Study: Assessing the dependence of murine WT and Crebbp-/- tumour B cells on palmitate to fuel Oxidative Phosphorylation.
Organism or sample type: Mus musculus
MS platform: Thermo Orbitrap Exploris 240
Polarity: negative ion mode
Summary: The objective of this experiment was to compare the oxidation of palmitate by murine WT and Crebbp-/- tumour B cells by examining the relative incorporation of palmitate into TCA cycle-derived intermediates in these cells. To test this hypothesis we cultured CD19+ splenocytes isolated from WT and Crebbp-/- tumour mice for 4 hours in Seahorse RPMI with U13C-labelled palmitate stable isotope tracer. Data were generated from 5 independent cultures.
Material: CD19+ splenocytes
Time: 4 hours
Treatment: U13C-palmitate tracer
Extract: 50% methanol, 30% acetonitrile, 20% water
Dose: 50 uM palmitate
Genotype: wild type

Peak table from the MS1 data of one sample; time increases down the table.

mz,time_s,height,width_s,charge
80.965,1226,6.7e5,9,-
440.872,1226,5.0e4,80,-
379.909,1226,3.8e4,71,-
167.054,1226,3.3e4,9,-
257.925,1229,5.4e4,105,-
200.119,1237,6.5e5,108,-
302.928,1237,5.1e4,88,-
166.051,1237,3.4e4,32,-
237.124,1238,7.1e5,33,-
275.935,1239,8.0e4,144,-
80.965,1245,6.6e5,18,-
242.961,1249,5.6e4,95,-
169.098,1251,6.2e5,89,-
106.041,1251,2.8e5,4,-
83.025,1251,1.1e5,4,-
109.041,1251,1.1e5,5,-
82.041,1251,3.4e4,39,-
123.056,1251,3.2e4,92,-
165.058,1254,1.2e5,29,-
164.984,1255,4.8e4,96,-
73.030,1258,4.7e5,24,-
166.051,1258,3.9e4,16,-
80.965,1261,6.7e5,11,-
76.988,1273,5.5e4,6,-
166.051,1276,3.8e4,9,-
165.058,1277,9.3e4,12,-
74.025,1278,8.6e4,28,-
106.041,1279,8.4e4,5,-
166.057,1279,7.7e4,4,-
313.286,1279,6.0e4,26,-
106.041,1291,9.2e4,5,-
166.051,1294,4.8e4,12,-
73.030,1296,4.8e5,83,-
166.050,1304,3.9e4,56,-
106.041,1312,1.4e5,7,-
166.051,1317,4.4e4,8,-
166.057,1320,9.4e4,7,-
165.058,1321,1.1e5,64,-
106.041,1323,1.1e5,5,-
366.035,1332,4.2e4,36,-
